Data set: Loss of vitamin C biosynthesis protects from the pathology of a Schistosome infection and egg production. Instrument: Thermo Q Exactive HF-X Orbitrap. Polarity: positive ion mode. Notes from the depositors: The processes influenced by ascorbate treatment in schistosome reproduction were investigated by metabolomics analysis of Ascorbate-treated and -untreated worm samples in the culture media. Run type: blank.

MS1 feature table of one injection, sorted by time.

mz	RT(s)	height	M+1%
406.078	444	2.1e5	-
270.147	444	2.0e5	-
151.047	444	2.0e5	-
322.999	444	1.4e5	-
296.065	444	1.2e5	-
98.919	444	1.0e5	-
88.021	444	9.8e4	-
445.163	444	7.5e4	-
166.054	444	7.5e4	-
199.107	444	7.2e4	-
161.091	444	5.9e4	-
365.104	444	5.5e4	-
124.087	445	4.8e5	-
446.118	445	2.2e5	-
390.104	445	1.8e5	-
152.031	445	1.2e5	-
546.398	445	1.1e5	-
329.007	445	1.0e5	-
98.060	445	8.0e4	-
124.024	445	7.6e4	-
391.283	445	7.4e4	-
138.055	445	7.1e4	-
186.123	447	2.8e5	-
91.054	447	2.5e5	-
225.420	447	1.6e5	-
421.172	447	1.5e5	-
224.127	447	1.3e5	-
212.100	447	1.1e5	-
369.121	447	1.0e5	-
175.119	447	8.2e4	-
118.065	447	7.8e4	-
217.129	447	4.4e4	-
239.105	448	5.9e5	-
118.110	448	1.1e5	-
157.097	448	7.8e4	-
167.081	448	6.5e4	-
118.094	448	6.1e4	-
130.086	449	9.7e4	-
131.046	449	5.3e4	-
87.091	450	7.3e4	-
202.180	450	6.8e4	-
130.022	451	2.4e5	-
126.022	451	1.6e5	-
146.980	451	9.5e4	-
212.101	451	8.2e4	-
159.076	451	6.2e4	-
80.948	452	3.6e5	-
355.069	452	1.8e5	27
228.231	452	8.7e4	-
146.092	453	6.5e5	-
118.089	453	1.3e5	-
87.044	453	1.2e5	-
136.087	453	1.1e5	-
84.030	453	8.5e4	-
106.106	453	7.6e4	-
194.154	453	7.2e4	-
146.081	455	1.4e5	-
226.971	455	1.4e5	-
113.090	455	7.9e4	-
279.092	455	6.5e4	-
147.084	456	2.3e5	-
126.055	456	2.0e5	-
213.123	456	1.6e5	-
82.945	456	1.4e5	-
147.072	457	5.9e5	-
194.117	457	4.6e5	-
130.078	457	4.0e5	-
147.068	457	3.4e5	-
210.997	457	3.0e5	-
187.126	457	2.3e5	-
127.123	457	1.8e5	-
225.053	457	1.7e5	-
419.314	457	1.4e5	-
125.107	457	1.3e5	-
248.998	457	1.2e5	-
228.195	457	8.8e4	-
138.066	457	7.1e4	-
95.085	457	6.3e4	-
130.022	458	7.4e5	-
80.049	458	5.5e5	-
147.065	458	3.1e5	-
225.421	458	3.1e5	-
469.275	458	2.9e5	-
147.062	458	2.8e5	-
70.065	458	2.4e5	-
130.059	458	2.0e5	-
162.075	458	1.9e5	-
239.105	458	1.8e5	-
130.044	458	1.8e5	-
130.040	458	1.7e5	-
130.037	458	1.7e5	-
129.102	458	1.6e5	-
130.061	458	1.4e5	-
110.071	458	1.1e5	-
286.150	458	1.1e5	-
112.039	458	1.1e5	-
144.065	458	1.1e5	-
89.079	458	1.1e5	-
124.039	458	1.1e5	-
150.112	458	1.0e5	-
145.615	458	9.1e4	-
248.953	458	8.7e4	-
82.052	458	7.3e4	-
213.094	458	6.6e4	-
131.047	459	2.8e5	-
128.070	459	2.8e5	-
151.048	459	2.1e5	-
187.030	459	1.8e5	-
379.047	459	1.7e5	-
417.003	459	1.7e5	-
372.100	459	1.7e5	-
543.115	459	1.7e5	-
213.159	459	1.5e5	-
192.043	459	1.3e5	-
239.094	459	1.2e5	-
297.081	459	1.1e5	-
194.084	459	1.1e5	-
430.088	459	1.1e5	-
395.022	459	1.0e5	-
212.152	459	9.2e4	-
152.032	459	8.6e4	-
153.064	459	6.6e4	-
148.073	460	7.0e5	-
229.118	460	5.7e5	-
247.128	460	5.5e5	-
84.059	460	2.9e5	-
84.046	460	2.7e5	-
230.139	460	2.6e5	-
358.163	460	2.6e5	-
84.046	460	2.5e5	-
527.140	460	1.8e5	-
502.372	460	1.8e5	-
199.180	460	1.8e5	-
145.133	460	1.5e5	-
145.097	460	1.3e5	-
148.559	460	1.3e5	-
209.012	460	1.2e5	-
110.060	460	1.0e5	-
590.423	460	9.6e4	-
77.827	460	9.5e4	-
356.144	460	8.1e4	-
120.081	460	7.7e4	-
359.090	461	4.5e5	-
375.064	461	4.1e5	-
91.054	461	2.8e5	-
85.028	461	2.5e5	-
346.330	461	2.4e5	-
172.115	461	1.4e5	-
300.469	461	1.1e5	-
401.029	461	1.1e5	-
84.039	461	1.1e5	-
77.872	461	8.5e4	-
147.081	462	5.4e5	-
147.088	462	3.8e5	-
132.101	462	3.5e5	-
147.111	462	2.8e5	-
151.047	462	2.2e5	-
248.058	462	1.5e5	-
222.987	462	1.5e5	-
221.084	462	1.4e5	-
82.065	462	1.2e5	-
616.174	462	9.6e4	-
213.123	462	8.9e4	-
77.815	462	6.4e4	-
429.087	464	3.3e5	-
130.054	464	2.8e5	-
463.145	464	2.0e5	-
464.142	464	2.0e5	-
114.055	464	1.4e5	-
264.972	464	1.1e5	-
81.070	464	6.8e4	-
72.044	465	2.1e5	-
159.112	465	1.9e5	-
195.087	465	1.4e5	-
128.082	465	1.2e5	-
206.077	465	9.5e4	-
262.200	466	2.4e5	-
258.144	466	1.5e5	-
165.113	467	7.9e4	-
244.932	467	6.4e4	-
173.091	467	5.9e4	-
160.096	467	4.4e4	-
177.024	468	2.3e5	-
86.060	469	4.6e5	-
87.044	469	1.9e5	-
192.998	469	1.4e5	-
130.159	469	1.2e5	-
154.087	469	8.3e4	-
87.055	471	2.3e5	-
203.113	471	1.3e5	-
122.106	471	7.6e4	-
155.042	472	1.3e5	-
98.071	472	8.2e4	-
112.075	472	7.1e4	-
344.227	472	6.8e4	-
117.066	472	6.6e4	-
137.065	472	6.5e4	-
233.113	472	6.1e4	-
236.149	472	5.9e4	-
300.200	472	4.6e4	-
174.112	472	4.3e4	-
391.283	472	4.0e4	-
547.402	472	3.9e4	-
634.450	472	3.5e4	-
153.064	472	3.5e4	-
192.024	473	3.0e5	-
287.938	473	5.5e4	-
182.190	473	4.3e4	-
194.081	473	4.3e4	-
247.166	474	3.0e5	-
226.179	474	2.7e5	-
210.133	474	2.5e5	-
126.102	474	2.4e5	-
152.047	474	2.1e5	-
148.064	474	1.7e5	-
148.026	474	1.5e5	-
207.998	474	1.4e5	-
214.006	474	1.2e5	-
195.122	474	1.0e5	-
166.107	474	9.7e4	-
212.037	474	9.1e4	-
403.180	474	8.0e4	-
138.055	474	7.8e4	-
347.334	474	7.1e4	-
352.062	474	7.1e4	-
266.123	474	6.7e4	-
85.076	474	4.9e4	-
161.092	474	4.9e4	-
151.096	474	4.8e4	-
239.139	474	4.4e4	-
207.123	474	3.7e4	-
249.123	474	3.7e4	-
476.305	474	3.4e4	-
180.087	474	3.4e4	-
149.063	475	5.7e5	-
148.063	475	1.3e5	-
383.216	475	9.1e4	-
354.284	475	7.2e4	-
175.107	475	6.5e4	-
213.094	475	4.7e4	-
628.380	475	4.5e4	-
169.097	475	4.3e4	-
168.112	475	4.3e4	-
516.300	475	4.2e4	-
226.143	475	4.1e4	-
356.069	475	4.0e4	-
276.166	476	2.8e5	-
229.979	476	1.0e5	-
148.094	476	1.0e5	-
405.189	476	9.4e4	-
158.081	476	7.3e4	-
562.341	476	6.6e4	-
388.126	476	4.3e4	-
124.087	477	5.5e5	-
227.113	477	2.9e5	-
130.086	477	1.2e5	-
100.112	477	1.1e5	-
503.376	477	7.8e4	-
283.174	477	6.0e4	-
92.070	477	5.1e4	-
148.074	477	5.0e4	-
215.094	477	4.7e4	-
83.074	477	4.4e4	-
227.102	477	4.3e4	-
397.294	477	3.9e4	-
168.067	477	3.8e4	-
165.987	479	7.2e4	-
150.013	480	1.6e5	-
207.017	480	5.3e4	-
216.063	480	4.7e4	-
88.039	481	2.8e5	-
432.279	481	3.6e4	-
124.087	482	4.0e5	-
177.106	482	6.3e4	-
182.031	482	4.4e4	-
134.044	483	8.2e5	-
365.206	483	6.0e4	-
297.081	483	6.0e4	-
634.451	483	4.0e4	-
113.070	484	3.1e5	-
198.084	484	1.1e5	-
214.058	484	8.4e4	-
193.982	484	7.2e4	-
540.328	484	5.0e4	-
320.872	484	4.4e4	-
70.066	484	4.4e4	-
146.980	486	4.2e5	-
212.100	486	1.8e5	-
201.086	486	1.6e5	-
246.155	486	1.0e5	-
178.008	486	1.0e5	-
172.152	486	1.0e5	-
184.073	486	7.5e4	-
230.248	486	4.6e4	-
208.990	486	4.1e4	-
199.990	487	6.5e4	-
206.128	487	4.6e4	-
222.005	487	4.3e4	-
84.081	488	2.8e5	-
118.110	488	9.1e4	-
118.064	488	7.7e4	-
132.121	488	5.9e4	-
94.065	488	5.1e4	-
239.105	489	4.5e5	-
387.086	489	1.6e5	-
403.060	489	1.0e5	-
175.071	489	6.8e4	-
348.069	489	6.4e4	-
199.038	489	5.9e4	-
261.087	489	5.6e4	-
136.075	489	5.5e4	-
185.092	489	5.3e4	-
433.330	489	5.1e4	-
118.068	489	4.5e4	-
699.253	489	4.4e4	-
160.060	489	3.5e4	-
99.055	490	3.3e5	-
205.081	490	2.1e5	-
423.062	490	1.1e5	-
259.091	490	9.4e4	-
439.036	490	7.7e4	-
154.005	490	5.2e4	-
332.330	490	3.4e4	-
360.149	491	4.1e5	11
219.097	491	4.1e5	-
381.078	491	3.6e5	-
218.149	491	2.8e5	-
248.160	491	1.8e5	-
333.167	491	1.6e5	-
308.090	491	1.5e5	-
85.028	491	1.3e5	-
239.148	491	1.1e5	-
189.073	491	1.1e5	-
178.122	491	1.0e5	-
140.001	491	9.6e4	-
576.191	491	9.2e4	-
456.198	491	9.1e4	-
202.107	491	8.2e4	-
190.107	491	7.8e4	-
950.706	491	7.6e4	-
193.133	491	7.5e4	-
200.058	491	6.9e4	-
168.068	491	6.8e4	-
165.065	491	6.5e4	-
157.097	491	6.2e4	-
231.097	491	5.6e4	-
241.079	491	5.2e4	-
459.349	491	5.1e4	-
331.044	491	5.1e4	-
569.038	491	4.9e4	-
297.158	491	4.4e4	-
231.133	491	4.2e4	-
241.154	491	4.0e4	-
262.110	491	4.0e4	-
182.190	491	3.5e4	-
157.133	491	3.5e4	-
192.024	492	3.6e5	-
249.107	492	2.2e5	-
246.205	492	1.9e5	-
207.998	492	1.9e5	-
171.076	492	1.5e5	-
147.112	492	1.5e5	-
405.198	492	1.2e5	-
270.147	492	1.1e5	-
534.139	492	9.0e4	-
155.081	492	8.4e4	-
165.113	492	7.1e4	-
127.050	492	6.6e4	-
245.954	492	6.4e4	-
164.091	492	6.4e4	-
698.252	492	6.4e4	-
170.096	492	5.3e4	-
452.320	492	5.2e4	-
415.210	492	4.8e4	-
97.028	492	4.6e4	-
300.200	492	4.2e4	-
547.401	492	3.9e4	-
143.117	492	3.8e4	-
290.231	492	3.4e4	-
148.063	494	2.2e5	-
148.094	494	2.0e5	-
229.979	494	1.6e5	-
421.172	494	1.0e5	-
175.118	494	7.5e4	-
227.102	494	6.8e4	-
584.354	494	6.0e4	64
383.040	494	6.0e4	-
140.107	494	4.9e4	-
628.380	494	4.9e4	-
397.293	494	4.7e4	-
148.046	494	4.4e4	-
140.002	494	4.1e4	-
452.277	494	3.6e4	-
160.096	494	3.5e4	-
469.077	494	3.5e4	-
148.064	495	3.0e5	-
148.027	495	1.9e5	-
214.005	495	1.4e5	-
148.071	495	9.4e4	-
214.099	495	8.4e4	-
